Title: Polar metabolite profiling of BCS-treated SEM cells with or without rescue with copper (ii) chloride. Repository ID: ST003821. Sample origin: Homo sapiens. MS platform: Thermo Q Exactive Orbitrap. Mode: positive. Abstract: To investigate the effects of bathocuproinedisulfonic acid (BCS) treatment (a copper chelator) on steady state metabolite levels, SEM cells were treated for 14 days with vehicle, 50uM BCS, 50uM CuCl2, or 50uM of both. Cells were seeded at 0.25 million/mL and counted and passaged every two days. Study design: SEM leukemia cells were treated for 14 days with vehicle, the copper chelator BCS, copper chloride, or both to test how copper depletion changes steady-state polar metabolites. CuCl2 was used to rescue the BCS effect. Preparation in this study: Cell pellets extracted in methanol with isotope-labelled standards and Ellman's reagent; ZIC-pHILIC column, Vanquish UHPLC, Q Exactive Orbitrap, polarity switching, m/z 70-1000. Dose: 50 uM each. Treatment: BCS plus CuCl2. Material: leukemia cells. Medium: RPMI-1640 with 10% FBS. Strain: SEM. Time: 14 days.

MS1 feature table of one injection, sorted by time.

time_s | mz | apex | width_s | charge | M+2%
597 | 172.097 | 8.5e4 | 275 | - | -
597 | 91.054 | 8.1e4 | 30 | - | -
597 | 457.303 | 7.0e4 | 15 | - | -
598 | 376.025 | 5.1e5 | 10 | - | -
598 | 543.026 | 3.0e5 | 13 | - | -
598 | 336.139 | 2.1e5 | 16 | - | -
598 | 340.988 | 1.9e5 | 7 | - | -
598 | 126.266 | 1.6e5 | 12 | - | -
598 | 250.999 | 1.4e5 | 34 | - | -
598 | 358.367 | 1.3e5 | 126 | - | -
598 | 281.139 | 1.2e5 | 128 | - | -
598 | 506.256 | 1.2e5 | 45 | - | -
600 | 505.100 | 6.3e5 | 12 | - | -
600 | 161.128 | 2.2e5 | 16 | - | -
600 | 478.097 | 1.9e5 | 10 | - | -
600 | 203.175 | 1.4e5 | 142 | - | -
600 | 193.143 | 1.3e5 | 610 | - | -
600 | 168.123 | 1.1e5 | 75 | - | -
600 | 123.080 | 1.0e5 | 131 | - | -
600 | 198.185 | 8.9e4 | 25 | - | -
600 | 370.166 | 8.0e4 | 99 | - | -
600 | 416.052 | 7.8e4 | 12 | - | -
600 | 270.115 | 6.8e4 | 139 | - | -
600 | 74.023 | 6.7e4 | 16 | - | -
601 | 195.003 | 3.4e5 | 15 | - | -
601 | 309.078 | 3.3e5 | 10 | - | -
601 | 530.054 | 2.4e5 | 15 | - | -
601 | 491.089 | 2.1e5 | 12 | - | -
601 | 178.159 | 1.7e5 | 221 | - | -
601 | 583.045 | 1.4e5 | 10 | - | -
601 | 229.199 | 1.3e5 | 275 | - | -
601 | 285.119 | 8.6e4 | 9 | - | -
601 | 286.248 | 8.2e4 | 113 | - | -
601 | 147.080 | 7.6e4 | 7 | - | -
601 | 158.117 | 7.1e4 | 18 | - | -
603 | 321.053 | 4.4e5 | 15 | - | -
603 | 250.093 | 4.0e5 | 24 | - | -
603 | 448.047 | 2.1e5 | 10 | - | -
603 | 331.001 | 1.9e5 | 381 | - | -
603 | 214.180 | 1.1e5 | 118 | - | -
603 | 100.076 | 1.0e5 | 515 | - | -
603 | 121.966 | 7.8e4 | 28 | - | -
603 | 312.126 | 7.7e4 | 52 | - | -
603 | 222.097 | 6.2e4 | 28 | - | -
603 | 118.123 | 5.5e4 | 19 | - | -
603 | 336.326 | 5.4e4 | 13 | - | -
604 | 263.087 | 2.3e5 | 12 | - | -
604 | 950.925 | 1.8e5 | 15 | - | -
604 | 199.180 | 1.7e5 | 613 | - | -
604 | 379.106 | 1.4e5 | 15 | - | -
604 | 168.011 | 1.0e5 | 37 | - | -
604 | 211.096 | 8.9e4 | 33 | - | -
604 | 245.077 | 8.0e4 | 22 | - | -
604 | 279.093 | 6.8e4 | 156 | - | -
606 | 132.065 | 3.7e5 | 42 | - | -
606 | 84.044 | 3.7e5 | 28 | - | -
606 | 170.058 | 1.9e5 | 19 | - | -
606 | 489.114 | 1.8e5 | 10 | - | -
606 | 187.180 | 1.7e5 | 128 | - | -
606 | 297.134 | 1.3e5 | 142 | - | -
606 | 129.147 | 1.2e5 | 82 | - | -
606 | 174.040 | 1.2e5 | 18 | - | -
606 | 278.086 | 1.1e5 | 18 | - | -
606 | 416.091 | 9.9e4 | 10 | - | -
606 | 112.076 | 9.1e4 | 27 | - | -
606 | 72.044 | 6.1e4 | 12 | - | -
607 | 120.065 | 5.1e5 | 15 | - | -
607 | 233.026 | 4.7e5 | 12 | - | -
607 | 722.505 | 2.2e5 | 60 | - | -
607 | 184.054 | 1.8e5 | 9 | - | -
607 | 332.044 | 1.6e5 | 15 | - | -
607 | 188.055 | 1.5e5 | 10 | - | -
607 | 190.107 | 1.4e5 | 186 | - | -
607 | 280.101 | 1.4e5 | 22 | - | -
607 | 377.165 | 1.3e5 | 39 | - | -
607 | 206.066 | 1.2e5 | 31 | - | -
607 | 399.109 | 1.2e5 | 9 | - | -
607 | 103.955 | 1.1e5 | 60 | - | -
607 | 284.032 | 1.1e5 | 10 | - | -
607 | 493.000 | 9.9e4 | 10 | - | -
607 | 681.476 | 8.9e4 | 19 | - | -
607 | 410.021 | 8.0e4 | 18 | - | -
607 | 219.174 | 7.7e4 | 165 | - | -
607 | 304.050 | 7.5e4 | 31 | - | -
607 | 192.138 | 6.9e4 | 237 | - | -
607 | 81.045 | 5.1e4 | 36 | - | -
609 | 102.055 | 4.1e5 | 57 | - | -
609 | 190.199 | 3.9e5 | 73 | - | -
609 | 611.096 | 1.6e5 | 13 | - | -
609 | 307.063 | 1.3e5 | 19 | - | -
609 | 167.106 | 1.2e5 | 16 | - | -
609 | 128.071 | 1.1e5 | 279 | - | -
609 | 264.071 | 1.1e5 | 19 | - | -
609 | 235.056 | 1.0e5 | 28 | - | -
609 | 73.065 | 9.2e4 | 123 | - | -
609 | 209.153 | 9.0e4 | 153 | - | -
609 | 253.067 | 7.9e4 | 18 | - | -
609 | 256.030 | 7.3e4 | 15 | - | -
609 | 216.196 | 6.1e4 | 12 | - | -
609 | 168.102 | 5.9e4 | 25 | - | -
609 | 253.154 | 5.7e4 | 13 | - | -
609 | 139.018 | 5.6e4 | 16 | - | -
610 | 192.050 | 6.1e5 | 16 | - | -
610 | 270.103 | 1.9e5 | 177 | - | -
610 | 212.043 | 1.7e5 | 9 | - | -
610 | 255.009 | 1.5e5 | 30 | - | -
610 | 950.702 | 1.2e5 | 9 | - | -
610 | 438.219 | 1.0e5 | 182 | - | -
610 | 174.998 | 8.3e4 | 30 | - | -
610 | 142.123 | 8.2e4 | 431 | - | -
610 | 332.155 | 8.1e4 | 6 | - | -
610 | 153.018 | 6.2e4 | 13 | - | -
610 | 365.205 | 5.3e4 | 26 | - | -
610 | 158.081 | 5.2e4 | 48 | - | -
612 | 450.017 | 3.5e5 | 19 | - | -
612 | 236.076 | 3.1e5 | 42 | - | -
612 | 296.063 | 1.8e5 | 12 | - | -
612 | 791.149 | 1.8e5 | 13 | - | -
612 | 184.045 | 1.5e5 | 12 | - | -
612 | 315.058 | 1.3e5 | 10 | - | -
612 | 191.128 | 1.3e5 | 512 | - | -
612 | 203.055 | 1.2e5 | 24 | - | -
612 | 347.096 | 1.1e5 | 10 | - | -
612 | 141.091 | 9.8e4 | 49 | - | -
612 | 480.073 | 9.8e4 | 18 | - | -
612 | 436.065 | 8.5e4 | 10 | - | -
612 | 642.029 | 8.4e4 | 9 | - | -
612 | 396.197 | 7.7e4 | 75 | - | -
612 | 178.071 | 7.7e4 | 22 | - | -
612 | 414.977 | 6.9e4 | 18 | - | -
612 | 112.039 | 6.8e4 | 34 | - | -
612 | 263.076 | 6.7e4 | 24 | - | -
612 | 325.042 | 5.6e4 | 9 | - | -
612 | 97.028 | 5.3e4 | 9 | - | -
612 | 131.086 | 5.1e4 | 27 | - | -
613 | 322.016 | 3.5e5 | 19 | - | -
613 | 260.053 | 1.8e5 | 9 | - | -
613 | 200.056 | 1.3e5 | 30 | - | -
613 | 290.269 | 1.2e5 | 160 | - | -
613 | 506.012 | 1.2e5 | 19 | - | -
613 | 258.060 | 1.2e5 | 16 | - | -
613 | 813.130 | 8.9e4 | 13 | - | -
613 | 302.107 | 8.8e4 | 15 | - | -
613 | 252.144 | 7.5e4 | 28 | - | -
613 | 653.053 | 7.3e4 | 12 | - | -
613 | 708.041 | 6.9e4 | 7 | - | -
613 | 182.868 | 6.3e4 | 6 | - | -
613 | 222.112 | 5.4e4 | 29 | - | -
613 | 248.982 | 5.2e4 | 6 | - | -
615 | 625.111 | 5.5e5 | 10 | 1 | -
615 | 405.008 | 4.1e5 | 12 | - | -
615 | 422.035 | 3.0e5 | 12 | - | -
615 | 191.066 | 2.8e5 | 19 | - | -
615 | 255.064 | 2.2e5 | 9 | - | -
615 | 646.041 | 1.6e5 | 12 | - | -
615 | 171.005 | 1.1e5 | 9 | - | -
615 | 572.065 | 8.6e4 | 7 | - | -
615 | 172.170 | 7.8e4 | 28 | - | -
615 | 664.454 | 7.8e4 | 27 | - | -
615 | 262.065 | 6.9e4 | 9 | - | -
615 | 70.007 | 6.0e4 | 9 | - | -
615 | 461.206 | 5.9e4 | 33 | - | -
615 | 360.149 | 5.3e4 | 10 | - | -
616 | 184.066 | 6.7e5 | 7 | - | -
616 | 144.065 | 6.2e5 | 12 | - | -
616 | 168.065 | 2.4e5 | 12 | - | -
616 | 380.166 | 2.1e5 | 197 | - | -
616 | 415.999 | 1.8e5 | 69 | - | -
616 | 126.055 | 1.6e5 | 18 | - | -
616 | 426.989 | 1.1e5 | 13 | - | -
616 | 128.107 | 7.8e4 | 482 | - | -
616 | 267.083 | 7.2e4 | 86 | - | -
616 | 223.064 | 6.4e4 | 26 | - | -
616 | 445.176 | 5.6e4 | 22 | - | -
616 | 242.066 | 5.2e4 | 15 | - | -
616 | 168.069 | 5.0e4 | 23 | - | -
616 | 156.029 | 5.0e4 | 10 | - | -
618 | 136.062 | 3.9e5 | 62 | - | -
618 | 615.149 | 3.8e5 | 12 | 1 | -
618 | 276.118 | 3.0e5 | 15 | - | -
618 | 324.058 | 3.0e5 | 12 | - | -
618 | 342.101 | 1.2e5 | 16 | - | -
618 | 399.993 | 8.9e4 | 15 | - | -
618 | 112.051 | 6.4e4 | 7 | - | -
618 | 156.987 | 5.8e4 | 17 | - | -
618 | 76.039 | 5.7e4 | 19 | - | -
618 | 103.131 | 5.0e4 | 18 | - | -
619 | 652.049 | 3.1e5 | 16 | - | -
619 | 233.065 | 2.0e5 | 9 | - | -
619 | 95.102 | 1.4e5 | 37 | - | -
619 | 418.004 | 1.4e5 | 18 | - | -
619 | 215.055 | 1.3e5 | 10 | - | -
619 | 139.087 | 8.4e4 | 36 | - | -
619 | 224.076 | 7.8e4 | 17 | - | -
619 | 173.044 | 5.7e4 | 18 | - | -
619 | 208.169 | 5.5e4 | 146 | - | -
619 | 127.112 | 5.3e4 | 24 | - | -
621 | 235.092 | 2.4e5 | 15 | - | -
621 | 360.113 | 1.0e5 | 21 | - | -
621 | 351.091 | 9.7e4 | 18 | - | -
621 | 912.159 | 8.2e4 | 6 | - | -
621 | 284.032 | 6.8e4 | 20 | - | -
621 | 153.127 | 5.3e4 | 44 | - | -
622 | 277.139 | 3.1e5 | 9 | - | -
622 | 187.071 | 1.2e5 | 17 | - | -
622 | 965.094 | 1.0e5 | 11 | - | -
622 | 119.090 | 6.0e4 | 211 | - | -
624 | 271.027 | 1.5e5 | 17 | - | -
624 | 251.041 | 1.5e5 | 14 | - | -
624 | 364.091 | 1.4e5 | 11 | - | -
624 | 365.067 | 1.3e5 | 33 | - | -
624 | 271.104 | 1.1e5 | 37 | - | -
624 | 254.087 | 1.0e5 | 30 | - | -
624 | 248.042 | 9.0e4 | 11 | - | -
624 | 453.033 | 8.6e4 | 14 | - | -
624 | 262.151 | 6.3e4 | 9 | - | -
625 | 275.087 | 2.4e5 | 11 | - | -
625 | 289.053 | 1.7e5 | 11 | - | -
625 | 291.949 | 1.6e5 | 12 | - | -
625 | 284.097 | 8.8e4 | 30 | - | -
627 | 757.081 | 3.2e5 | 11 | 1 | -
627 | 231.011 | 2.5e5 | 26 | - | -
627 | 164.055 | 2.2e5 | 26 | - | -
627 | 190.993 | 1.9e5 | 9 | - | -
627 | 332.975 | 6.9e4 | 9 | - | -
628 | 349.053 | 1.3e5 | 12 | - | -
628 | 209.003 | 1.0e5 | 14 | - | -
628 | 137.046 | 8.8e4 | 11 | - | -
630 | 233.042 | 5.4e4 | 6 | - | -
630 | 197.154 | 5.0e4 | 11 | - | -
631 | 262.103 | 3.6e5 | 21 | - | -
631 | 391.959 | 7.5e4 | 42 | - | -
631 | 116.107 | 7.2e4 | 184 | - | -
631 | 155.118 | 5.0e4 | 12 | - | -
633 | 269.077 | 1.8e5 | 12 | - | -
633 | 243.058 | 8.9e4 | 9 | - | -
633 | 268.103 | 8.8e4 | 14 | - | -
633 | 253.008 | 5.3e4 | 8 | - | -
634 | 146.165 | 5.4e5 | 29 | - | -
634 | 232.140 | 3.3e5 | 15 | - | -
634 | 129.139 | 7.1e4 | 33 | - | -
636 | 221.077 | 4.6e5 | 15 | - | -
636 | 179.035 | 1.4e5 | 14 | - | -
636 | 457.303 | 9.7e4 | 78 | - | -
636 | 181.033 | 7.0e4 | 12 | - | -
636 | 433.094 | 6.3e4 | 29 | - | -
636 | 373.073 | 6.0e4 | 18 | - | -
637 | 207.061 | 2.7e5 | 20 | - | -
637 | 241.032 | 2.4e5 | 14 | - | -
637 | 259.042 | 1.8e5 | 12 | 1 | -
637 | 393.101 | 1.0e5 | 18 | - | -
637 | 415.083 | 9.9e4 | 20 | - | -
637 | 413.265 | 7.4e4 | 21 | - | -
637 | 257.006 | 7.2e4 | 8 | - | -
637 | 277.053 | 6.9e4 | 17 | - | -
637 | 262.077 | 6.2e4 | 14 | - | -
637 | 243.032 | 6.0e4 | 8 | - | -
639 | 357.054 | 3.3e5 | 11 | - | -
639 | 128.034 | 2.8e5 | 11 | - | -
639 | 383.102 | 1.8e5 | 9 | - | -
639 | 355.062 | 1.4e5 | 9 | - | -
639 | 204.134 | 1.1e5 | 21 | - | -
639 | 403.012 | 9.7e4 | 14 | - | -
639 | 319.160 | 9.0e4 | 9 | - | -
639 | 324.058 | 8.1e4 | 9 | - | -
639 | 169.097 | 7.5e4 | 41 | - | -
639 | 527.158 | 7.2e4 | 15 | - | -
639 | 322.999 | 5.6e4 | 8 | - | -
639 | 519.259 | 5.5e4 | 158 | - | -
639 | 723.508 | 5.3e4 | 30 | - | -
639 | 359.058 | 5.1e4 | 29 | - | -
639 | 115.087 | 5.0e4 | 11 | - | -
639 | 462.361 | 5.0e4 | 33 | - | -
640 | 290.145 | 4.5e5 | 12 | 1 | -
640 | 248.087 | 3.9e5 | 11 | - | -
640 | 307.025 | 3.4e5 | 14 | - | -
640 | 391.100 | 2.9e5 | 8 | - | -
640 | 283.018 | 2.3e5 | 11 | - | -
640 | 475.094 | 2.2e5 | 11 | - | -
640 | 385.002 | 2.1e5 | 11 | - | -
640 | 244.066 | 1.9e5 | 15 | - | -
640 | 302.070 | 1.8e5 | 12 | - | -
640 | 243.026 | 1.7e5 | 11 | - | -
640 | 386.145 | 1.3e5 | 8 | - | -
640 | 398.057 | 1.3e5 | 12 | - | -
640 | 198.097 | 1.3e5 | 12 | - | -
640 | 391.085 | 1.2e5 | 36 | - | -
640 | 381.050 | 1.1e5 | 9 | - | -
640 | 380.047 | 1.1e5 | 12 | - | -
640 | 306.029 | 9.9e4 | 11 | - | -
640 | 419.078 | 9.3e4 | 18 | - | -
640 | 390.104 | 9.2e4 | 6 | - | -
640 | 314.107 | 7.4e4 | 27 | - | -
640 | 495.075 | 7.0e4 | 6 | - | -
640 | 145.050 | 6.9e4 | 8 | - | -
640 | 330.008 | 5.9e4 | 53 | - | -
640 | 270.069 | 5.9e4 | 12 | - | -
642 | 337.030 | 4.2e5 | 15 | 1 | -
642 | 383.115 | 3.6e5 | 11 | - | -
642 | 317.047 | 2.7e5 | 14 | - | -
642 | 250.051 | 2.5e5 | 20 | - | -
642 | 263.054 | 2.2e5 | 14 | - | -
642 | 276.071 | 1.9e5 | 17 | - | -
642 | 233.026 | 1.4e5 | 14 | - | -
642 | 301.052 | 1.3e5 | 20 | - | -
642 | 219.026 | 1.2e5 | 11 | - | -
642 | 338.076 | 1.1e5 | 9 | - | -
642 | 297.003 | 1.0e5 | 11 | - | -
642 | 162.009 | 8.8e4 | 32 | - | -
642 | 269.027 | 8.4e4 | 14 | - | -
642 | 405.198 | 7.2e4 | 21 | - | -
642 | 253.032 | 6.5e4 | 8 | - | -
642 | 252.049 | 5.5e4 | 18 | - | -
642 | 161.056 | 5.4e4 | 14 | - | -
642 | 329.047 | 5.3e4 | 20 | - | -
643 | 230.066 | 5.7e5 | 53 | 1 | -
643 | 184.049 | 3.9e5 | 12 | - | -
643 | 223.075 | 3.6e5 | 12 | - | -
643 | 262.139 | 2.7e5 | 11 | - | -
643 | 245.026 | 2.1e5 | 11 | - | -
643 | 431.078 | 1.5e5 | 17 | - | -
643 | 158.165 | 1.3e5 | 33 | - | -
643 | 261.121 | 1.2e5 | 20 | - | -
643 | 305.047 | 7.7e4 | 17 | - | -
643 | 229.032 | 6.7e4 | 11 | - | -
643 | 301.016 | 5.9e4 | 6 | - | -
643 | 176.962 | 5.9e4 | 21 | - | -
643 | 365.009 | 5.7e4 | 8 | - | -
643 | 293.195 | 5.1e4 | 411 | - | -
645 | 260.076 | 2.3e5 | 39 | - | -
645 | 304.161 | 2.2e5 | 12 | - | -
645 | 347.057 | 2.0e5 | 14 | - | -
645 | 230.027 | 1.4e5 | 11 | - | -
645 | 337.061 | 1.0e5 | 11 | - | -
645 | 90.055 | 1.0e5 | 70 | - | -
645 | 287.037 | 9.2e4 | 29 | - | -
645 | 222.982 | 9.1e4 | 21 | - | -
645 | 299.037 | 7.0e4 | 26 | - | -
645 | 449.089 | 6.7e4 | 21 | - | -
645 | 266.172 | 5.2e4 | 15 | - | -
645 | 477.084 | 5.1e4 | 12 | - | -
646 | 150.998 | 1.7e5 | 21 | - | -
646 | 342.101 | 6.9e4 | 21 | - | -
646 | 267.050 | 5.0e4 | 9 | - | -
648 | 178.993 | 1.7e5 | 12 | - | -
648 | 868.131 | 1.1e5 | 11 | - | -
648 | 283.042 | 9.3e4 | 27 | - | -
649 | 447.066 | 8.6e4 | 11 | - | -
649 | 222.040 | 8.3e4 | 9 | - | -
649 | 500.023 | 7.1e4 | 14 | - | -
649 | 478.061 | 6.0e4 | 6 | - | -
651 | 142.948 | 7.9e4 | 14 | - | -
651 | 214.969 | 6.0e4 | 8 | - | -
652 | 171.005 | 2.1e5 | 11 | - | -
652 | 389.129 | 1.1e5 | 14 | - | -
652 | 504.964 | 6.7e4 | 12 | - | -
652 | 248.982 | 5.7e4 | 14 | - | -
654 | 276.154 | 1.5e5 | 11 | - | -
654 | 192.987 | 8.7e4 | 11 | - | -
657 | 205.082 | 1.9e5 | 14 | - | -
658 | 273.037 | 4.8e5 | 12 | 1 | 21
658 | 313.029 | 2.0e5 | 11 | - | -
658 | 224.077 | 7.9e4 | 33 | - | -
658 | 165.051 | 6.6e4 | 26 | - | -
658 | 200.041 | 6.5e4 | 9 | - | -
660 | 252.993 | 4.9e5 | 9 | - | -
660 | 181.008 | 3.1e5 | 11 | - | -
660 | 249.060 | 3.0e5 | 11 | - | -
660 | 261.072 | 2.8e5 | 11 | - | -
660 | 336.022 | 2.4e5 | 21 | - | -
660 | 271.042 | 1.6e5 | 9 | - | -
660 | 482.996 | 1.5e5 | 11 | - | -
660 | 130.123 | 1.3e5 | 128 | - | -
660 | 204.050 | 1.2e5 | 9 | - | -
660 | 203.055 | 8.3e4 | 29 | - | -
660 | 259.044 | 7.5e4 | 12 | - | -
660 | 196.982 | 6.0e4 | 9 | - | -
660 | 291.047 | 5.3e4 | 8 | - | -
660 | 139.050 | 5.2e4 | 239 | - | -
660 | 329.097 | 5.1e4 | 8 | - | -
661 | 246.985 | 2.1e5 | 9 | - | -
661 | 319.062 | 1.7e5 | 33 | - | -
661 | 268.967 | 1.3e5 | 9 | - | -
661 | 335.058 | 8.5e4 | 8 | - | -
661 | 330.102 | 8.0e4 | 9 | - | -
661 | 412.961 | 6.6e4 | 6 | - | -
661 | 185.044 | 6.5e4 | 11 | - | -
661 | 408.005 | 6.4e4 | 8 | - | -
661 | 330.028 | 5.6e4 | 8 | - | -
661 | 297.021 | 5.4e4 | 9 | - | -
661 | 304.050 | 5.1e4 | 18 | - | -
663 | 210.061 | 4.5e5 | 10 | - | -
663 | 228.050 | 3.1e5 | 11 | - | -
663 | 226.056 | 2.1e5 | 10 | - | -
663 | 274.056 | 1.4e5 | 12 | - | -
663 | 219.050 | 1.4e5 | 11 | - | -
663 | 611.021 | 1.3e5 | 7 | - | -
663 | 140.034 | 7.8e4 | 97 | - | -
663 | 219.057 | 7.1e4 | 50 | - | -
663 | 282.081 | 5.0e4 | 9 | - | -
